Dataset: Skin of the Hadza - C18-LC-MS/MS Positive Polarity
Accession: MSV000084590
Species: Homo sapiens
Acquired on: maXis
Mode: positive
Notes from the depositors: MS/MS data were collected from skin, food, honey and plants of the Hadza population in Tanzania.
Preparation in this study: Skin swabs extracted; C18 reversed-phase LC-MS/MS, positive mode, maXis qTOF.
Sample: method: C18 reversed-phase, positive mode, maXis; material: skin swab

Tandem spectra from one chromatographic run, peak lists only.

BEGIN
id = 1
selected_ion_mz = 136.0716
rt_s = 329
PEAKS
    98.981|185
    106.994|218
    108.902|168
    124.049|191
    125.032|168
    136.073|1000
END

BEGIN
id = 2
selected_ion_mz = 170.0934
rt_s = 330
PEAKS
    111.087|84
    122.971|168
    125.132|148
    146.004|154
    147.993|218
    159.009|131
    160.094|168
    161.173|74
    170.095|1000
END

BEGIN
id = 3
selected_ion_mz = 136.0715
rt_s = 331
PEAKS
    98.982|172
    103.013|120
    119.047|165
    124.045|58
    125.028|87
    136.072|1000
END

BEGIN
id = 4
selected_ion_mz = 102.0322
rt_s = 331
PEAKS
    79.016|322
    80.015|239
    83.937|77
    84.011|120
    86.076|61
    88.022|1000
    91.026|196
    97.028|310
    97.048|28
    98.032|163
END

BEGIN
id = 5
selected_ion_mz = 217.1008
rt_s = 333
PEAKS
    106.027|333
    129.068|372
    133.963|283
    145.009|133
    152.995|311
    170.050|289
    195.046|344
    213.068|211
    217.102|1000
END

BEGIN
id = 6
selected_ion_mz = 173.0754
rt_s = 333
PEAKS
    114.088|1000
    114.115|414
    115.096|438
    125.988|273
    130.929|359
    131.109|406
    131.930|336
    139.003|453
    149.010|305
    150.012|367
    151.046|500
    156.109|430
    170.039|328
    173.076|820
END

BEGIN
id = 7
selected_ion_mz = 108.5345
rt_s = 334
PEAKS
    81.905|264
    87.002|1000
    96.009|688
    97.026|943
    98.008|547
    98.114|141
END

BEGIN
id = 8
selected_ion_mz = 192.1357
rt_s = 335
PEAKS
    91.052|207
    118.976|195
    119.047|644
    120.052|199
    122.966|169
    131.927|172
    133.966|169
    143.993|207
    167.972|349
    168.018|260
    168.964|192
    169.977|272
    175.032|199
    192.135|1000
END

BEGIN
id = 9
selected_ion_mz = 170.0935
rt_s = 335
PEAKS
    92.048|270
    93.055|206
    97.990|247
    98.069|176
    125.983|195
    127.043|41
    127.948|19
    127.991|139
    129.066|154
    134.959|142
    134.989|217
    141.977|187
    147.027|127
    170.095|1000
END

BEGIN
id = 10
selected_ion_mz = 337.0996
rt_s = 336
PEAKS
    217.860|107
    222.142|109
    250.951|127
    268.276|112
    276.896|129
    279.044|112
    284.960|104
    293.123|134
    294.315|147
    296.954|147
    306.207|122
    327.948|117
    334.294|122
    337.099|1000
END

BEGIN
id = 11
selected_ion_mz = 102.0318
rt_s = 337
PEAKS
    79.016|837
    82.046|39
    84.956|69
    88.021|1000
    88.102|18
    91.027|120
    92.038|123
    97.027|515
    100.030|180
    100.115|20
END

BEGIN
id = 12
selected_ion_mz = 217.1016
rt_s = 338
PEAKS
    95.089|331
    110.100|273
    136.072|233
    155.100|174
    158.023|314
    158.080|372
    159.067|419
    176.976|314
    182.158|192
    184.120|401
    191.016|186
    200.032|186
    213.048|198
    217.101|1000
END

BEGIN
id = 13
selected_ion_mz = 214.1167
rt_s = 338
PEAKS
    84.963|581
    98.981|559
    162.004|1000
    163.051|688
    167.076|613
    173.150|785
    175.035|624
    177.996|484
    181.038|624
    184.095|774
    191.074|624
    192.997|516
    194.073|645
    196.970|538
END

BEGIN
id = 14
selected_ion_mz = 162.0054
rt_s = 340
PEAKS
    80.920|436
    97.986|396
    126.974|555
    139.059|515
    139.975|317
    143.995|1000
    162.001|446
END

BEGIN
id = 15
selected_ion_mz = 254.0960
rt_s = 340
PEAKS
    152.062|162
    153.978|245
    172.095|662
    177.024|230
    178.992|162
    186.102|194
    194.115|151
    195.085|209
    229.982|176
    231.054|191
    237.055|198
    239.143|241
    250.957|216
    254.096|1000
END

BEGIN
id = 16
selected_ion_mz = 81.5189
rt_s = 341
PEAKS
    79.020|1000
END

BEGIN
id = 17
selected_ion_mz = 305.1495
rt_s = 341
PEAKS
    192.881|666
    203.046|1000
    219.945|536
    229.112|1000
    232.022|551
    245.062|608
    246.112|551
    246.134|666
    265.227|666
    281.043|782
    294.950|565
    299.952|898
    303.021|565
    303.149|855
END

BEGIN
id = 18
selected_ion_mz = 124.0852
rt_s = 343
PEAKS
    79.020|88
    82.024|79
    84.958|61
    88.020|79
    124.085|1000
END

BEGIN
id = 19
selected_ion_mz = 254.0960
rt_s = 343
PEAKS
    89.060|503
    172.057|333
    172.094|1000
    173.096|340
    177.016|340
    194.020|438
    195.116|379
    196.108|425
    229.994|392
    235.194|359
    237.094|399
    239.155|444
    251.049|333
    254.099|967
END

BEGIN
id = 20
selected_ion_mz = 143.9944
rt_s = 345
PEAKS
    84.967|333
    88.076|735
    103.047|392
    113.042|579
    121.963|1000
    122.018|510
    125.065|510
    125.952|382
    131.959|294
    143.991|529
END

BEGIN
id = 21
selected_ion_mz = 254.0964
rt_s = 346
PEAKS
    125.035|359
    131.068|539
    136.116|367
    172.096|1000
    173.099|367
    191.135|383
    211.013|359
    212.013|375
    212.088|445
    214.117|438
    229.991|414
    239.144|484
    240.083|578
    254.094|734
END

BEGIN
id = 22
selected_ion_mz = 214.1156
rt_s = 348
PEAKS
    84.956|460
    110.103|1000
    121.098|825
    131.084|793
    143.991|619
    155.050|714
    167.005|587
    170.990|762
    172.974|492
    174.991|428
    179.088|667
    183.085|857
    194.997|873
    214.113|937
END

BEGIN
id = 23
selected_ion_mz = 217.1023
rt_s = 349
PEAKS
    110.132|24
    125.983|292
    133.933|170
    134.110|264
    162.001|156
    176.984|184
    177.938|132
    190.986|94
    193.971|175
    195.080|184
    197.020|297
    199.251|151
    212.923|396
    217.102|1000
END

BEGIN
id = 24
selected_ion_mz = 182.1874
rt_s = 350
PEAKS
    85.101|562
    97.965|1000
    99.111|615
    105.036|646
    106.031|479
    126.077|531
    141.163|792
    141.957|833
    159.964|698
    159.998|531
    164.988|448
END

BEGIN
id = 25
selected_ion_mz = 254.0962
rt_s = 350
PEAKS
    99.984|278
    125.027|438
    135.967|267
    136.072|315
    172.094|754
    201.871|241
    205.093|241
    213.004|246
    219.116|278
    222.144|401
    231.147|321
    238.164|267
    239.148|310
    254.096|1000
END

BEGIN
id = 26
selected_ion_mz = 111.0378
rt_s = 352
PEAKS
    80.007|855
    87.002|1000
    88.019|133
    91.025|211
    97.004|622
    97.025|656
    100.025|578
    101.064|567
    101.102|178
END

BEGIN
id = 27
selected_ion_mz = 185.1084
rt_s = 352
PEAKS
    97.988|407
    99.059|442
    101.947|434
    102.970|611
    115.969|487
    127.042|628
    127.074|451
    135.960|531
    143.993|770
    162.003|1000
    165.105|672
    169.081|460
    170.051|389
    180.019|460
END

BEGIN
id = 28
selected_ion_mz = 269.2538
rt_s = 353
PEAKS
    101.059|510
    145.087|314
    172.092|539
    186.103|579
    188.108|412
    194.072|422
    195.080|1000
    203.961|333
    226.141|392
    226.251|382
    229.110|431
    229.996|333
    240.226|461
    248.042|422
END

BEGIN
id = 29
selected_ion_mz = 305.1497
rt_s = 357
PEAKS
    91.048|99
    188.000|251
    243.886|278
    245.126|204
    247.085|26
    247.185|141
    251.164|215
    283.122|167
    286.067|236
    290.134|267
    303.048|241
    303.131|236
    305.152|1000
END

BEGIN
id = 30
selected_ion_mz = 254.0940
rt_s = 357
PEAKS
    87.037|491
    129.092|432
    163.143|390
    172.093|780
    173.093|661
    195.123|415
    208.968|458
    210.229|432
    214.114|356
    219.231|542
    225.991|407
    232.029|432
    247.037|424
    254.094|1000
END

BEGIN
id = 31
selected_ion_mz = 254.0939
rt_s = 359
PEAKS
    101.056|211
    125.026|202
    151.094|252
    161.916|248
    167.136|229
    168.004|147
    172.092|1000
    173.087|202
    196.901|284
    212.144|339
    228.938|147
    232.126|124
    239.142|142
    254.096|243
END

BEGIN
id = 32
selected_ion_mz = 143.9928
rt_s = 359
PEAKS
    84.959|1000
    97.989|394
    98.096|596
    102.965|394
    104.005|336
    121.966|414
    125.979|923
END

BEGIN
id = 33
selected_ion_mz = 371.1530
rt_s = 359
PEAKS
    124.086|526
    149.055|404
    172.092|500
    203.101|579
    246.899|544
    253.114|649
    264.274|588
    309.074|368
    328.183|456
    338.206|351
    343.912|342
    345.192|342
    348.937|447
    371.152|1000
END

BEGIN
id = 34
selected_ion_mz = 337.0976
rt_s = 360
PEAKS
    151.148|219
    179.068|138
    184.110|154
    199.179|126
    203.082|179
    213.189|138
    233.765|305
    275.005|159
    296.042|191
    319.270|211
    322.304|163
    335.147|130
    335.176|159
    337.099|1000
END

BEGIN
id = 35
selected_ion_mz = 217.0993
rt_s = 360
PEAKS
    80.950|750
    116.988|583
    128.984|370
    140.995|537
    171.978|306
    182.101|472
    189.140|565
    194.990|435
    209.000|194
    217.102|1000
END

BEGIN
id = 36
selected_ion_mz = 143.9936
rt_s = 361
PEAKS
    84.959|1000
    114.052|269
    119.021|769
    121.963|923
    122.016|1000
    125.982|500
    127.107|577
    131.961|981
END

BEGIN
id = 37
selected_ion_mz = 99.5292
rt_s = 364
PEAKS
    79.978|197
    88.019|455
    91.006|311
    91.023|432
    97.028|1000
END

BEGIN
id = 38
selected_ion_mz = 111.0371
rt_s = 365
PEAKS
    87.000|328
    88.002|1000
    88.022|985
    97.026|746
    99.012|732
    99.870|269
    100.011|851
    109.020|582
END

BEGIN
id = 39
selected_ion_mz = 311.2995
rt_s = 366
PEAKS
    97.098|262
    139.141|190
    140.116|233
    212.009|167
    249.883|124
    252.003|181
    259.161|224
    270.115|219
    289.020|171
    291.014|162
    294.211|119
    305.190|262
    309.093|267
    311.301|1000
END

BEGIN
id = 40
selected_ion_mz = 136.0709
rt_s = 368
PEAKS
    99.061|10
    117.904|10
    124.046|139
    136.071|1000
END

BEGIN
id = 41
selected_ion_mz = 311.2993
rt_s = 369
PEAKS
    106.039|317
    107.960|207
    160.093|219
    213.108|177
    223.144|195
    228.924|207
    232.976|342
    237.906|189
    245.114|201
    250.025|335
    271.001|232
    286.138|219
    295.215|171
    311.297|1000
END

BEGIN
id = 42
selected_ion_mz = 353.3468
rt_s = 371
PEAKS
    111.118|278
    117.074|269
    135.079|261
    156.136|308
    175.111|282
    289.941|312
    311.342|248
    314.172|226
    320.259|273
    331.310|231
    332.304|291
    334.268|226
    351.373|295
    353.347|1000
END

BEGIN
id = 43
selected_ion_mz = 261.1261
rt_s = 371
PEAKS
    143.995|77
    151.124|60
    163.000|86
    169.092|77
    174.946|83
    181.035|75
    183.090|139
    184.088|69
    185.138|19
    186.118|103
    221.040|83
    241.045|58
    261.126|1000
END

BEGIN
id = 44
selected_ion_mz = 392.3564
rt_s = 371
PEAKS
    112.074|309
    181.006|255
    196.866|260
    226.001|509
    293.119|273
    295.182|303
    307.994|370
    324.812|358
    330.130|285
    347.093|255
    349.346|661
    365.141|255
    375.463|273
    392.351|1000
END

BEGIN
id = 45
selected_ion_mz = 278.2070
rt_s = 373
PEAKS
    100.076|160
    149.054|113
    163.110|291
    167.038|105
    175.975|118
    204.089|139
    219.170|1000
    219.792|118
    220.169|147
    222.146|241
    222.174|134
    238.121|120
    243.105|102
    278.205|502
END

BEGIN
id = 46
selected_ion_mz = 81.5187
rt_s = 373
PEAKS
    80.190|1000
END

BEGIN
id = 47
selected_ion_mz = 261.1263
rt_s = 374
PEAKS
    142.937|166
    145.058|141
    154.938|147
    178.999|144
    188.914|113
    189.004|204
    194.926|147
    202.131|191
    214.125|110
    216.965|100
    221.007|201
    240.005|207
    250.132|188
    261.126|1000
END

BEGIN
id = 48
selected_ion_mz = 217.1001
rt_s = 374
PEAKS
    113.057|197
    114.095|203
    145.123|189
    153.938|165
    160.018|154
    169.982|130
    172.090|144
    182.096|133
    195.046|165
    205.010|221
    217.099|1000
END

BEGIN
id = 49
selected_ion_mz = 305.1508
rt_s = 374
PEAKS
    83.021|689
    111.110|222
    125.027|296
    168.005|296
    169.047|341
    176.973|252
    207.119|296
    225.015|422
    245.070|311
    246.997|274
    249.127|370
    264.097|319
    289.951|526
    305.150|1000
END

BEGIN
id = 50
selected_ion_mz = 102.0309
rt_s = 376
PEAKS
    79.014|1000
    88.023|889
    88.075|99
    89.913|123
    97.028|586
    102.029|259
END

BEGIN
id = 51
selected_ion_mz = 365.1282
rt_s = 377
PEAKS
    136.076|270
    137.094|203
    177.018|279
    195.115|207
    199.039|207
    217.187|212
    224.193|212
    254.103|207
    275.856|216
    285.942|216
    293.897|225
    319.223|288
    320.219|207
    365.127|1000
END

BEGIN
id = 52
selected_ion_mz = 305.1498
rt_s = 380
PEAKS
    95.085|210
    125.071|167
    126.045|180
    127.112|232
    192.135|219
    220.056|193
    256.998|180
    259.199|245
    260.195|180
    269.249|172
    287.279|197
    299.979|240
    303.134|172
    305.148|1000
END

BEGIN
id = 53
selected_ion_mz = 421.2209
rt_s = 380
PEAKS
    125.129|393
    136.074|310
    236.139|324
    243.104|324
    264.220|283
    288.983|365
    312.837|379
    341.257|414
    361.033|303
    377.319|552
    378.194|317
    400.307|359
    419.166|414
    421.225|1000
END

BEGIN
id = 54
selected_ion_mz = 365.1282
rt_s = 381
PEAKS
    175.940|395
    179.063|544
    180.132|421
    193.157|395
    247.010|491
    251.158|412
    252.945|640
    268.780|421
    270.115|465
    306.181|404
    323.261|438
    327.191|412
    363.228|438
    365.129|1000
END

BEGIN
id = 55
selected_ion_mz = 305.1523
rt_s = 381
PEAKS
    82.941|309
    89.054|343
    135.111|326
    137.006|240
    147.108|240
    147.985|417
    173.863|223
    188.002|229
    219.176|263
    231.192|240
    246.130|137
    262.967|223
    287.067|274
    305.151|1000
END

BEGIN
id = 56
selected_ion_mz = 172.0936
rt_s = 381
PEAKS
    112.051|411
    113.101|537
    157.967|337
    172.095|1000
END

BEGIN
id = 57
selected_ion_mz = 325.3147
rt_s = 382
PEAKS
    127.139|75
    151.102|77
    218.094|77
    238.237|75
    241.223|68
    275.140|102
    279.066|92
    282.313|78
    283.256|86
    292.128|74
    301.061|72
    303.928|92
    308.216|77
    325.315|1000
END

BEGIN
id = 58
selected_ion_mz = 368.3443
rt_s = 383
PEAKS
    110.066|172
    131.938|143
    139.157|151
    172.099|190
    175.134|143
    179.175|167
    183.143|138
    190.088|153
    209.182|138
    276.055|148
    299.081|148
    306.310|172
    334.314|130
    368.345|1000
END

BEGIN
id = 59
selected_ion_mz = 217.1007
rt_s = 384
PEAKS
    86.105|90
    87.039|232
    120.845|21
    125.022|232
    158.082|193
    176.067|124
    186.131|253
    195.037|176
    198.176|133
    213.772|39
    217.100|1000
END

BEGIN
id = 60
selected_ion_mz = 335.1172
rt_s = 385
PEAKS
    175.147|227
    206.013|110
    219.031|117
    220.930|129
    222.087|161
    227.197|164
    235.873|129
    274.148|199
    275.153|114
    278.703|136
    295.180|136
    320.194|117
    333.183|132
    335.117|1000
END

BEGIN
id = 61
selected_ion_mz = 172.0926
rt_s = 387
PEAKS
    87.042|605
    113.092|648
    114.087|479
    131.929|859
    139.075|1000
    149.999|465
    172.092|789
END

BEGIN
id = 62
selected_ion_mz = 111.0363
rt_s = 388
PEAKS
    97.025|1000
    109.019|552
END

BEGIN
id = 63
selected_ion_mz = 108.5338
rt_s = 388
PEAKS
    97.026|633
    98.009|1000
    98.027|283
END

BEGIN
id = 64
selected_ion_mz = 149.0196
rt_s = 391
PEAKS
    121.031|337
    132.077|205
    143.082|295
    149.020|1000
END

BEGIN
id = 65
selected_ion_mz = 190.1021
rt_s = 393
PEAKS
    87.039|536
    103.961|405
    119.047|631
    128.053|762
    129.054|857
    130.058|690
    131.028|440
    167.967|428
    167.986|619
    171.051|393
    172.947|619
    174.104|536
    176.019|381
    190.103|1000
END

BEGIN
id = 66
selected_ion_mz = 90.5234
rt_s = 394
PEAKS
    79.015|1000
    87.998|345
    88.024|620
    88.521|345
END

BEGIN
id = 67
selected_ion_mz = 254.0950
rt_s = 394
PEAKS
    87.044|388
    109.123|595
    113.094|413
    123.935|446
    133.967|421
    144.099|496
    172.094|1000
    173.101|479
    193.087|397
    212.930|479
    213.037|521
    228.142|397
    232.138|504
    254.095|711
END

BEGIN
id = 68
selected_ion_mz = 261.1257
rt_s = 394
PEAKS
    147.052|180
    164.931|170
    170.217|199
    177.984|164
    183.097|148
    184.096|199
    191.981|104
    193.120|120
    228.127|101
    233.974|173
    259.109|54
    261.126|1000
END

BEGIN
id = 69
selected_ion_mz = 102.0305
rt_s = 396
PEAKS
    79.017|585
    88.023|1000
    88.067|73
    89.052|77
    97.025|581
    97.962|51
    98.921|64
    100.031|282
END

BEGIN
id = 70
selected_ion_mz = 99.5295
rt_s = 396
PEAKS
    81.520|733
    81.968|650
    88.499|450
    90.521|1000
    93.429|867
    93.485|400
END

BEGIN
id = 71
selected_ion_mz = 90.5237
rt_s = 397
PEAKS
    79.015|1000
    79.122|72
    79.244|158
    88.020|453
    88.155|86
    89.020|331
    90.523|439
END

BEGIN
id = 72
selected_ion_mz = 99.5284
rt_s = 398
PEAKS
    79.014|234
    84.946|654
    88.002|514
    88.019|1000
    92.096|346
    97.008|533
    97.028|710
END

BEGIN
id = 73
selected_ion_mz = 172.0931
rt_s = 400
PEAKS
    97.986|364
    114.093|1000
    132.000|803
    140.038|636
    155.101|955
END

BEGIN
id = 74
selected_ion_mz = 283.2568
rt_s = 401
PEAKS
    79.051|503
    85.098|1000
    99.079|416
    109.061|416
    121.097|409
    129.090|718
    135.114|778
    139.143|416
    143.103|738
    167.138|584
    171.134|691
    239.141|423
    247.237|711
    265.244|906
END

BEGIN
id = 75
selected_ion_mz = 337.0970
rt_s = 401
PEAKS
    85.096|241
    151.099|236
    175.113|364
    184.942|256
    189.923|267
    198.170|226
    199.201|215
    227.209|215
    240.072|231
    270.732|226
    279.118|272
    316.264|292
    335.157|246
    337.099|1000
END

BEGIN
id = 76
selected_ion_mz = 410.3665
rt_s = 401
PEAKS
    189.017|305
    191.172|328
    205.189|339
    209.187|362
    210.145|299
    220.236|281
    317.141|253
    323.257|293
    344.920|253
    345.241|281
    357.227|299
    366.866|264
    377.309|287
    410.368|1000
END

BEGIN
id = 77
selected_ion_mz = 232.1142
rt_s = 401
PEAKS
    87.042|455
    93.068|515
    93.081|172
    107.966|596
    124.037|576
    164.094|252
    167.003|212
    172.093|1000
    172.129|616
    173.098|475
    174.104|414
    175.084|596
    199.095|495
    205.007|434
END

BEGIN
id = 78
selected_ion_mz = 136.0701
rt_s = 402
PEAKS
    128.972|17
    133.052|226
    136.070|1000
END

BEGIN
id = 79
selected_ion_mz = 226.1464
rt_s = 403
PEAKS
    109.061|712
    109.123|96
    125.075|794
    127.978|438
    130.013|726
    147.074|548
    161.964|343
    166.048|630
    167.044|822
    168.078|521
    191.171|548
    198.119|452
    201.977|1000
    204.867|68
END

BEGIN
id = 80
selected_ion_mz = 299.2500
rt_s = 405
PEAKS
    95.085|765
    109.102|504
    123.111|478
    129.084|469
    139.112|469
    159.112|574
    181.151|591
    193.061|513
    219.050|478
    258.283|565
    263.231|669
    283.183|1000
    297.283|487
    299.250|957
END

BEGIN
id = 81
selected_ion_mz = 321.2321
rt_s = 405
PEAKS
    107.965|259
    126.878|167
    189.060|322
    233.062|270
    259.777|310
    260.951|362
    263.194|264
    278.098|178
    280.287|253
    284.262|224
    296.101|305
    319.211|259
    319.308|253
    321.231|1000
END

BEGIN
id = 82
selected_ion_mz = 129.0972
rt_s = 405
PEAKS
    95.494|319
    116.506|241
    119.013|272
    129.098|1000
END

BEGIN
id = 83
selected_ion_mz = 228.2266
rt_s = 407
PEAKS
    83.020|423
    85.097|1000
    99.116|731
    113.125|683
    143.117|279
    164.928|481
    186.947|414
    199.015|240
    200.111|260
    211.111|231
    225.040|48
END

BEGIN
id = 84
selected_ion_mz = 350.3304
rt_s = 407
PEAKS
    108.089|229
    109.096|188
    138.136|234
    164.922|221
    213.033|221
    218.947|209
    235.225|234
    238.045|201
    280.101|234
    289.214|242
    306.261|246
    308.196|201
    317.182|279
    350.331|1000
END

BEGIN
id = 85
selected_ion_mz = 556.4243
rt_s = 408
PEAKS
    89.059|554
    133.081|565
    141.022|707
    226.092|565
    250.017|631
    257.242|587
    312.297|565
    348.973|663
    390.316|576
    392.286|663
    407.312|598
    539.395|1000
    540.415|772
    554.822|631
END

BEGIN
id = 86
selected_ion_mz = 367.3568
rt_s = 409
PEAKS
    111.115|425
    155.170|403
    168.130|345
    185.160|353
    212.074|705
    253.224|381
    283.167|396
    323.284|353
    323.810|360
    323.949|396
    333.269|388
    350.334|662
    365.128|698
    367.357|1000
END

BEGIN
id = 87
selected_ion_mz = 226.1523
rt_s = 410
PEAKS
    90.975|202
    101.949|161
    107.072|177
    111.115|149
    125.064|137
    143.991|146
    162.002|158
    173.024|137
    193.150|168
    203.180|161
    206.109|158
    209.114|174
    221.142|161
    226.153|1000
END

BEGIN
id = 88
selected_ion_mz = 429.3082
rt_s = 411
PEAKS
    152.075|150
    155.049|117
    163.110|111
    173.074|139
    197.068|111
    215.922|136
    249.100|119
    288.961|106
    293.011|150
    302.081|200
    324.322|111
    335.243|144
    427.326|131
    429.308|1000
END

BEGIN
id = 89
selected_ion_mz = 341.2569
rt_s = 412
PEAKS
    89.059|95
    95.100|119
    136.073|91
    163.072|179
    180.887|93
    258.133|87
    265.247|131
    269.215|89
    294.268|83
    310.905|131
    317.002|81
    323.313|103
    339.329|167
    341.257|1000
END

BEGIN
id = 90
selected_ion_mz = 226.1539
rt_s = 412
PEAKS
    85.100|267
    95.081|285
    120.079|297
    124.083|279
    143.954|315
    148.105|315
    149.055|297
    166.092|321
    184.061|285
    184.115|382
    204.008|473
    204.136|412
    212.137|540
    226.155|1000
END

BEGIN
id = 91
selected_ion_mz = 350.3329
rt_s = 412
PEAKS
    82.032|193
    98.111|172
    135.124|193
    151.142|176
    161.060|243
    178.921|209
    184.029|188
    229.185|167
    231.130|213
    252.220|167
    269.072|284
    304.259|234
    328.921|188
    350.332|1000
END
